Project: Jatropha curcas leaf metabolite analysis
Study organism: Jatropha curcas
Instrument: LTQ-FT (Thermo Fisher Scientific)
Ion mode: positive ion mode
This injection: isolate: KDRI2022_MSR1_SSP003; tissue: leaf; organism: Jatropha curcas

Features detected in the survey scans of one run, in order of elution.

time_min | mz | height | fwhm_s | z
37.01 | 461.239 | 1.2e4 | 7 | -
37.01 | 553.596 | 1.0e4 | 22 | -
37.01 | 478.265 | 1.0e4 | 7 | -
37.01 | 266.233 | 6.2e3 | 31 | -
37.01 | 405.459 | 5.8e3 | 13 | -
37.01 | 557.299 | 5.2e3 | 42 | -
37.01 | 208.039 | 4.9e3 | 11 | -
37.01 | 731.311 | 4.9e3 | 8 | -
37.01 | 726.357 | 4.0e3 | 12 | -
37.01 | 551.352 | 3.0e3 | 12 | -
37.01 | 614.206 | 3.0e3 | 7 | -
37.04 | 625.276 | 1.4e4 | 59 | -
37.04 | 1102.700 | 1.4e4 | 626 | -
37.04 | 304.634 | 9.3e3 | 16 | -
37.04 | 680.350 | 7.4e3 | 11 | -
37.04 | 405.196 | 7.3e3 | 32 | -
37.06 | 541.281 | 8.1e3 | 23 | -
37.09 | 271.188 | 2.0e4 | 18 | -
37.17 | 731.347 | 1.6e4 | 10 | -
37.20 | 579.281 | 9.9e3 | 45 | -
37.20 | 574.326 | 6.3e3 | 45 | -
37.20 | 833.382 | 5.7e3 | 8 | -
37.20 | 843.438 | 4.7e3 | 19 | -
37.20 | 359.751 | 4.7e3 | 83 | -
37.20 | 821.390 | 3.7e3 | 78 | -
37.20 | 726.380 | 3.3e3 | 10 | -
37.23 | 886.430 | 2.3e4 | 7 | 1
37.23 | 891.385 | 2.1e4 | 8 | 1
37.23 | 454.178 | 8.8e3 | 8 | -
37.23 | 886.411 | 7.5e3 | 7 | -
37.23 | 536.307 | 6.8e3 | 11 | -
37.23 | 891.366 | 6.5e3 | 7 | -
37.23 | 886.376 | 6.0e3 | 8 | -
37.23 | 891.332 | 5.4e3 | 7 | 1
37.23 | 541.262 | 5.3e3 | 8 | -
37.23 | 710.397 | 3.8e3 | 24 | -
37.23 | 832.397 | 3.3e3 | 15 | -
37.25 | 311.995 | 1.8e4 | 23 | -
37.25 | 381.036 | 9.3e3 | 7 | -
37.25 | 405.459 | 6.2e3 | 23 | -
37.25 | 491.336 | 5.2e3 | 27 | -
37.25 | 607.241 | 3.6e3 | 217 | -
37.25 | 310.994 | 3.3e3 | 29 | -
37.25 | 821.864 | 3.1e3 | 103 | -
37.28 | 382.029 | 5.2e3 | 13 | -
37.28 | 539.551 | 4.0e3 | 32 | -
37.28 | 816.942 | 3.6e3 | 47 | -
37.31 | 533.297 | 8.8e3 | 6 | -
37.31 | 812.423 | 5.1e3 | 42 | -
37.31 | 298.189 | 3.9e3 | 39 | -
37.31 | 229.141 | 3.0e3 | 23 | -
37.33 | 1118.641 | 3.5e3 | 135 | -
37.36 | 236.184 | 2.2e4 | 21 | -
37.36 | 271.188 | 2.2e4 | 27 | -
37.36 | 1101.697 | 2.0e4 | 628 | -
37.36 | 304.641 | 1.2e4 | 42 | -
37.36 | 304.634 | 1.0e4 | 14 | -
37.36 | 305.136 | 6.9e3 | 49 | -
37.36 | 811.905 | 6.2e3 | 8 | -
37.39 | 811.376 | 1.3e4 | 385 | -
37.39 | 561.840 | 9.7e3 | 174 | -
37.39 | 694.357 | 6.4e3 | 6 | -
37.39 | 208.039 | 5.9e3 | 19 | -
37.39 | 601.263 | 3.2e3 | 16 | -
37.41 | 470.357 | 9.4e3 | 32 | -
37.41 | 405.208 | 7.7e3 | 29 | -
37.44 | 541.281 | 8.5e3 | 39 | -
37.44 | 816.970 | 4.8e3 | 23 | -
37.44 | 579.271 | 4.3e3 | 80 | -
37.47 | 561.851 | 3.1e3 | 100 | -
37.49 | 311.001 | 7.2e3 | 19 | -
37.49 | 415.449 | 4.2e3 | 11 | -
37.49 | 821.893 | 3.7e3 | 50 | -
37.52 | 553.596 | 1.2e4 | 21 | -
37.52 | 249.207 | 6.1e3 | 8 | -
37.52 | 305.136 | 6.0e3 | 61 | -
37.52 | 818.414 | 4.9e3 | 25 | -
37.52 | 609.304 | 2.9e3 | 19 | -
37.55 | 304.643 | 1.1e4 | 16 | -
37.55 | 382.029 | 6.1e3 | 19 | -
37.55 | 304.645 | 4.3e3 | 10 | -
37.58 | 523.252 | 1.2e4 | 8 | -
37.58 | 382.156 | 3.2e3 | 8 | -
37.60 | 236.184 | 2.0e4 | 10 | -
37.60 | 501.270 | 1.0e4 | 6 | -
37.60 | 309.004 | 7.2e3 | 22 | -
37.60 | 229.141 | 4.0e3 | 37 | -
37.60 | 742.351 | 4.0e3 | 19 | -
37.63 | 742.387 | 1.9e4 | 18 | 1
37.63 | 747.342 | 1.7e4 | 18 | 1
37.63 | 824.429 | 7.1e3 | 10 | -
37.63 | 742.373 | 4.7e3 | 19 | 1
37.63 | 308.997 | 3.0e3 | 16 | -
37.66 | 1124.650 | 1.5e4 | 163 | -
37.66 | 829.385 | 5.0e3 | 16 | -
37.66 | 725.360 | 4.9e3 | 7 | -
37.66 | 747.305 | 4.7e3 | 14 | -
37.66 | 607.257 | 3.5e3 | 34 | -
37.68 | 539.596 | 3.1e3 | 13 | -
37.72 | 692.353 | 1.3e4 | 8 | -
37.72 | 697.309 | 1.2e4 | 8 | -
37.72 | 235.183 | 1.2e4 | 10 | -
37.72 | 692.374 | 1.0e4 | 8 | -
37.72 | 311.001 | 6.8e3 | 22 | -
37.75 | 691.354 | 1.6e4 | 8 | -
37.75 | 639.310 | 1.0e4 | 9 | -
37.75 | 477.285 | 8.5e3 | 10 | -
37.75 | 405.206 | 7.6e3 | 11 | -
37.75 | 759.312 | 6.8e3 | 10 | -
37.75 | 382.029 | 6.0e3 | 16 | -
37.75 | 249.202 | 4.0e3 | 27 | -
37.79 | 553.596 | 1.1e4 | 19 | -
37.79 | 266.233 | 8.0e3 | 13 | -
37.79 | 724.377 | 6.9e3 | 9 | -
37.79 | 729.332 | 5.1e3 | 7 | -
37.82 | 311.995 | 1.6e4 | 22 | -
37.82 | 612.290 | 4.3e3 | 36 | -
37.84 | 1139.653 | 4.6e3 | 26 | -
37.87 | 304.634 | 7.8e3 | 8 | -
37.87 | 405.208 | 5.3e3 | 8 | -
37.87 | 815.993 | 4.4e3 | 19 | -
37.87 | 625.266 | 3.5e3 | 27 | -
37.90 | 562.342 | 7.3e3 | 96 | -
37.92 | 405.459 | 5.7e3 | 29 | -
37.92 | 405.198 | 5.4e3 | 13 | -
37.92 | 469.339 | 4.7e3 | 74 | 1
37.92 | 626.279 | 4.5e3 | 25 | -
37.92 | 614.206 | 3.4e3 | 57 | -
37.95 | 236.181 | 7.5e3 | 65 | -
37.95 | 208.039 | 6.0e3 | 47 | -
37.95 | 539.591 | 4.3e3 | 10 | -
37.95 | 608.775 | 3.6e3 | 8 | -
37.98 | 553.930 | 4.5e3 | 66 | -
38.01 | 405.207 | 6.6e3 | 22 | -
38.03 | 309.004 | 8.1e3 | 10 | -
38.03 | 311.001 | 5.7e3 | 15 | -
38.11 | 379.039 | 2.0e4 | 10 | -
38.11 | 724.375 | 7.8e3 | 10 | -
38.11 | 729.331 | 7.6e3 | 7 | -
38.11 | 405.447 | 5.5e3 | 60 | -
38.11 | 382.029 | 5.5e3 | 11 | -
38.11 | 608.268 | 4.7e3 | 47 | -
38.11 | 294.264 | 3.5e3 | 25 | -
38.17 | 304.641 | 1.0e4 | 24 | -
38.17 | 370.118 | 4.6e3 | 7 | -
38.17 | 539.646 | 3.8e3 | 16 | -
38.20 | 266.233 | 4.8e3 | 12 | -
38.26 | 673.343 | 2.3e4 | 9 | 1
38.26 | 236.184 | 2.1e4 | 28 | -
38.26 | 271.188 | 2.0e4 | 37 | -
38.26 | 311.995 | 1.9e4 | 44 | -
38.26 | 775.307 | 1.2e4 | 11 | -
38.26 | 709.371 | 1.2e4 | 9 | -
38.26 | 637.322 | 1.0e4 | 7 | -
38.26 | 311.001 | 7.5e3 | 14 | -
38.26 | 655.305 | 7.1e3 | 9 | -
38.26 | 511.290 | 6.1e3 | 9 | -
38.26 | 382.029 | 4.9e3 | 16 | -
38.26 | 539.598 | 4.5e3 | 33 | -
38.26 | 269.799 | 3.7e3 | 20 | -
38.26 | 745.349 | 3.1e3 | 12 | -
38.29 | 365.154 | 2.1e4 | 7 | -
38.29 | 708.347 | 1.9e4 | 9 | 1
38.29 | 493.280 | 9.3e3 | 7 | -
38.29 | 356.668 | 7.9e3 | 7 | -
38.29 | 356.659 | 7.8e3 | 9 | -
38.29 | 208.039 | 4.3e3 | 16 | -
38.29 | 673.313 | 3.9e3 | 7 | -
38.29 | 365.145 | 3.9e3 | 7 | -
38.31 | 236.185 | 1.8e4 | 9 | -
38.31 | 740.370 | 3.5e3 | 13 | -
38.35 | 740.407 | 1.3e4 | 18 | 1
38.35 | 745.363 | 1.1e4 | 21 | 1
38.35 | 814.946 | 4.0e3 | 29 | -
38.37 | 552.330 | 5.4e3 | 11 | -
38.40 | 513.306 | 1.2e4 | 9 | -
38.40 | 715.317 | 1.0e4 | 7 | -
38.40 | 346.259 | 1.0e4 | 9 | 1
38.40 | 710.362 | 9.8e3 | 7 | -
38.40 | 657.349 | 9.4e3 | 7 | -
38.40 | 675.329 | 9.0e3 | 7 | -
38.40 | 610.344 | 6.9e3 | 9 | -
38.40 | 777.323 | 4.9e3 | 7 | -
38.40 | 1147.758 | 4.1e3 | 37 | -
38.40 | 366.664 | 3.9e3 | 7 | -
38.43 | 811.921 | 1.9e4 | 168 | -
38.43 | 816.987 | 1.5e4 | 37 | 1
38.43 | 470.357 | 1.3e4 | 27 | -
38.43 | 304.641 | 1.3e4 | 39 | -
38.43 | 814.989 | 1.2e4 | 39 | 1
38.43 | 610.212 | 1.0e4 | 47 | -
38.43 | 843.456 | 9.4e3 | 24 | -
38.43 | 612.209 | 9.3e3 | 116 | -
38.43 | 541.282 | 7.8e3 | 63 | -
38.43 | 405.208 | 6.4e3 | 14 | -
38.43 | 309.004 | 6.4e3 | 23 | -
38.43 | 235.174 | 5.8e3 | 12 | -
38.43 | 812.993 | 5.2e3 | 37 | -
38.43 | 304.630 | 5.0e3 | 23 | -
38.43 | 631.264 | 5.0e3 | 9 | -
38.43 | 266.233 | 4.6e3 | 12 | -
38.43 | 1139.653 | 4.3e3 | 23 | -
38.43 | 579.270 | 4.2e3 | 48 | -
38.43 | 818.915 | 3.9e3 | 60 | -
38.43 | 612.290 | 3.8e3 | 19 | -
38.43 | 376.022 | 3.8e3 | 29 | -
38.43 | 553.931 | 3.7e3 | 23 | -
38.43 | 415.449 | 3.5e3 | 7 | -
38.43 | 614.207 | 3.3e3 | 17 | -
38.43 | 811.444 | 3.1e3 | 61 | -
38.47 | 529.301 | 7.3e3 | 9 | -
38.47 | 405.196 | 6.2e3 | 26 | 2
38.47 | 569.272 | 4.3e3 | 14 | -
38.47 | 608.275 | 4.1e3 | 25 | -
38.49 | 811.904 | 5.8e3 | 81 | -
38.49 | 609.305 | 3.3e3 | 33 | -
38.52 | 553.262 | 9.7e3 | 37 | -
38.52 | 1146.755 | 6.4e3 | 15 | -
38.55 | 304.634 | 8.7e3 | 20 | -
38.55 | 346.259 | 6.7e3 | 8 | -
38.55 | 305.136 | 6.5e3 | 12 | -
38.55 | 405.447 | 5.7e3 | 8 | -
38.55 | 820.980 | 4.4e3 | 15 | -
38.55 | 359.756 | 3.6e3 | 12 | -
38.55 | 271.186 | 3.5e3 | 65 | -
38.57 | 641.271 | 3.7e3 | 17 | -
38.60 | 553.262 | 9.4e3 | 22 | -
38.63 | 822.395 | 2.9e3 | 18 | -
38.66 | 271.189 | 1.0e4 | 10 | -
38.66 | 710.397 | 9.8e3 | 8 | -
38.66 | 854.440 | 8.9e3 | 17 | 1
38.66 | 405.208 | 7.4e3 | 17 | -
38.66 | 532.304 | 6.4e3 | 10 | -
38.66 | 311.001 | 6.3e3 | 16 | -
38.66 | 405.459 | 5.7e3 | 40 | -
38.66 | 859.395 | 5.4e3 | 14 | -
38.66 | 810.340 | 4.7e3 | 11 | -
38.66 | 266.233 | 4.0e3 | 7 | -
38.66 | 855.400 | 3.8e3 | 18 | -
38.66 | 613.213 | 3.7e3 | 20 | -
38.69 | 569.294 | 2.0e4 | 10 | -
38.69 | 304.643 | 1.1e4 | 8 | 2
38.69 | 561.840 | 1.1e4 | 127 | -
38.69 | 756.403 | 6.5e3 | 10 | -
38.69 | 405.447 | 5.3e3 | 32 | -
38.69 | 415.198 | 4.6e3 | 29 | -
38.69 | 312.998 | 3.6e3 | 17 | -
38.69 | 843.410 | 3.2e3 | 26 | -
38.69 | 203.097 | 3.2e3 | 10 | -
38.69 | 695.326 | 3.1e3 | 18 | -
38.71 | 539.636 | 3.8e3 | 12 | -
38.71 | 1126.609 | 3.2e3 | 45 | -
38.74 | 761.358 | 5.0e3 | 14 | -
38.77 | 529.301 | 7.1e3 | 13 | -
38.77 | 539.554 | 4.0e3 | 11 | -
38.80 | 726.356 | 2.2e4 | 10 | 1
38.80 | 731.311 | 1.8e4 | 10 | -
38.80 | 713.336 | 1.8e4 | 8 | -
38.80 | 708.380 | 1.5e4 | 10 | 1
38.80 | 671.328 | 1.4e4 | 10 | -
38.80 | 365.154 | 1.1e4 | 8 | -
38.80 | 793.318 | 7.1e3 | 9 | -
38.80 | 729.296 | 6.2e3 | 8 | -
38.80 | 724.340 | 6.2e3 | 8 | -
38.80 | 691.322 | 6.1e3 | 9 | -
38.80 | 511.291 | 5.7e3 | 13 | -
38.80 | 808.469 | 5.4e3 | 18 | -
38.80 | 729.319 | 5.4e3 | 12 | -
38.80 | 799.334 | 5.2e3 | 10 | -
38.80 | 597.303 | 4.7e3 | 12 | -
38.84 | 470.357 | 7.8e3 | 13 | -
38.84 | 745.363 | 6.9e3 | 10 | -
38.84 | 691.342 | 6.4e3 | 10 | -
38.84 | 382.029 | 5.9e3 | 22 | -
38.84 | 740.408 | 5.2e3 | 25 | -
38.84 | 713.323 | 4.3e3 | 12 | -
38.84 | 726.411 | 3.3e3 | 9 | -
38.91 | 619.285 | 5.5e3 | 19 | -
38.91 | 266.233 | 4.7e3 | 29 | -
38.94 | 405.459 | 5.0e3 | 16 | -
38.96 | 564.338 | 1.5e4 | 9 | -
38.96 | 569.293 | 1.4e4 | 10 | 1
38.96 | 612.290 | 3.5e3 | 25 | -
38.99 | 359.753 | 3.5e3 | 19 | -
38.99 | 625.267 | 3.0e3 | 27 | -
39.02 | 536.307 | 9.1e3 | 8 | -
39.02 | 541.261 | 6.8e3 | 10 | -
39.02 | 311.988 | 5.2e3 | 58 | -
39.02 | 208.039 | 4.8e3 | 51 | -
39.05 | 1102.620 | 2.9e3 | 35 | -
39.07 | 271.188 | 1.4e4 | 7 | -
39.07 | 304.641 | 1.2e4 | 12 | -
39.07 | 470.357 | 1.1e4 | 13 | -
39.07 | 731.347 | 1.1e4 | 8 | -
39.07 | 727.395 | 5.3e3 | 7 | -
39.07 | 726.357 | 3.2e3 | 7 | -
39.10 | 379.039 | 2.3e4 | 17 | -
39.10 | 553.596 | 1.1e4 | 30 | -
39.10 | 305.136 | 5.8e3 | 35 | -
39.10 | 713.337 | 5.5e3 | 5 | -
39.13 | 405.196 | 5.6e3 | 31 | -
39.13 | 415.198 | 3.6e3 | 10 | -
39.13 | 614.206 | 3.1e3 | 23 | -
39.16 | 647.259 | 5.8e3 | 8 | -
39.16 | 625.249 | 2.9e3 | 33 | -
39.18 | 563.306 | 6.6e3 | 7 | -
39.18 | 580.311 | 5.3e3 | 8 | -
39.18 | 585.265 | 5.1e3 | 15 | -
39.18 | 580.324 | 4.0e3 | 8 | -
39.21 | 568.325 | 4.7e3 | 17 | -
39.24 | 304.634 | 8.5e3 | 22 | -
39.24 | 743.033 | 3.1e3 | 25 | -
39.27 | 304.641 | 1.0e4 | 18 | 2
39.27 | 294.264 | 2.9e3 | 20 | -
39.30 | 470.357 | 1.3e4 | 7 | -
39.30 | 541.282 | 1.0e4 | 17 | -
39.30 | 359.748 | 4.0e3 | 50 | -
39.30 | 359.756 | 3.7e3 | 15 | -
39.32 | 236.184 | 2.0e4 | 41 | -
39.32 | 311.995 | 1.9e4 | 32 | -
39.32 | 553.262 | 1.0e4 | 88 | -
39.32 | 405.208 | 7.4e3 | 45 | -
39.32 | 405.447 | 6.5e3 | 20 | -
39.32 | 311.001 | 6.1e3 | 22 | -
39.32 | 305.136 | 5.8e3 | 15 | -
39.32 | 405.459 | 5.5e3 | 33 | -
39.32 | 609.305 | 4.4e3 | 52 | -
39.32 | 541.615 | 4.0e3 | 22 | -
39.32 | 362.254 | 2.9e3 | 12 | -
39.35 | 271.188 | 1.6e4 | 35 | -
39.35 | 611.262 | 3.0e3 | 35 | -
39.35 | 539.601 | 3.0e3 | 22 | -
39.38 | 208.039 | 5.1e3 | 41 | -
39.38 | 540.593 | 4.6e3 | 10 | -
39.41 | 307.994 | 1.7e4 | 297 | -
39.41 | 304.641 | 1.1e4 | 25 | -
39.41 | 304.634 | 9.6e3 | 38 | -
39.41 | 534.319 | 8.1e3 | 10 | -
39.41 | 305.136 | 7.4e3 | 50 | -
39.41 | 541.276 | 6.1e3 | 10 | -
39.41 | 1140.655 | 4.8e3 | 20 | -
39.41 | 818.915 | 4.4e3 | 21 | -
39.41 | 611.278 | 4.1e3 | 80 | -
39.41 | 612.290 | 4.0e3 | 23 | -
39.41 | 821.893 | 3.3e3 | 61 | -
39.46 | 381.036 | 9.2e3 | 10 | -
39.46 | 309.004 | 6.5e3 | 54 | -
39.49 | 662.375 | 1.5e4 | 10 | 1
39.49 | 667.331 | 1.4e4 | 10 | 1
39.49 | 627.338 | 5.9e3 | 8 | -
39.49 | 305.137 | 4.9e3 | 16 | -
39.49 | 936.518 | 4.2e3 | 13 | -
39.49 | 818.413 | 4.1e3 | 21 | -
39.49 | 609.327 | 3.7e3 | 7 | -
39.49 | 941.474 | 3.1e3 | 18 | -
39.49 | 469.361 | 3.0e3 | 18 | -
39.52 | 379.039 | 2.1e4 | 13 | -
39.52 | 235.183 | 1.6e4 | 10 | -
39.52 | 579.271 | 4.1e3 | 20 | -
39.52 | 415.198 | 4.0e3 | 22 | -
39.52 | 814.945 | 2.9e3 | 73 | -
39.57 | 546.307 | 4.4e3 | 10 | -
39.57 | 235.174 | 4.0e3 | 30 | -
39.60 | 349.237 | 5.9e3 | 8 | -
39.60 | 613.254 | 4.9e3 | 8 | -
39.60 | 529.282 | 3.4e3 | 6 | -
39.60 | 540.940 | 3.2e3 | 8 | -
39.60 | 814.973 | 3.0e3 | 13 | -
39.63 | 822.397 | 4.2e3 | 11 | -
39.63 | 539.588 | 4.1e3 | 22 | -
39.68 | 1147.756 | 3.7e3 | 17 | -
39.74 | 271.188 | 1.7e4 | 12 | -
39.74 | 405.458 | 5.8e3 | 28 | -
39.76 | 311.001 | 6.1e3 | 12 | -
39.76 | 541.614 | 3.4e3 | 20 | -
39.79 | 815.992 | 3.8e3 | 27 | -
39.82 | 641.271 | 3.3e3 | 22 | -
39.85 | 235.183 | 1.3e4 | 8 | -
39.85 | 562.321 | 7.1e3 | 20 | -
39.85 | 567.278 | 7.0e3 | 15 | -
39.85 | 553.930 | 3.8e3 | 15 | -
39.90 | 607.256 | 2.9e3 | 25 | -
39.93 | 550.314 | 1.9e4 | 8 | 1
39.93 | 379.029 | 4.5e3 | 28 | -
39.93 | 610.309 | 3.8e3 | 36 | -
39.96 | 271.188 | 1.4e4 | 18 | 1
39.96 | 957.469 | 1.0e4 | 13 | 1
39.96 | 405.208 | 5.7e3 | 43 | -
39.96 | 405.459 | 5.0e3 | 13 | -
39.99 | 909.441 | 1.7e4 | 8 | 1
39.99 | 304.634 | 8.8e3 | 22 | -
39.99 | 952.513 | 8.6e3 | 15 | 1
39.99 | 405.196 | 6.0e3 | 35 | -
39.99 | 610.299 | 5.6e3 | 18 | -
39.99 | 812.422 | 4.7e3 | 39 | -
39.99 | 812.993 | 3.8e3 | 43 | -
39.99 | 491.336 | 3.7e3 | 27 | -
39.99 | 817.990 | 3.4e3 | 44 | -
40.01 | 311.995 | 1.8e4 | 75 | -
40.01 | 542.322 | 1.3e4 | 25 | 1
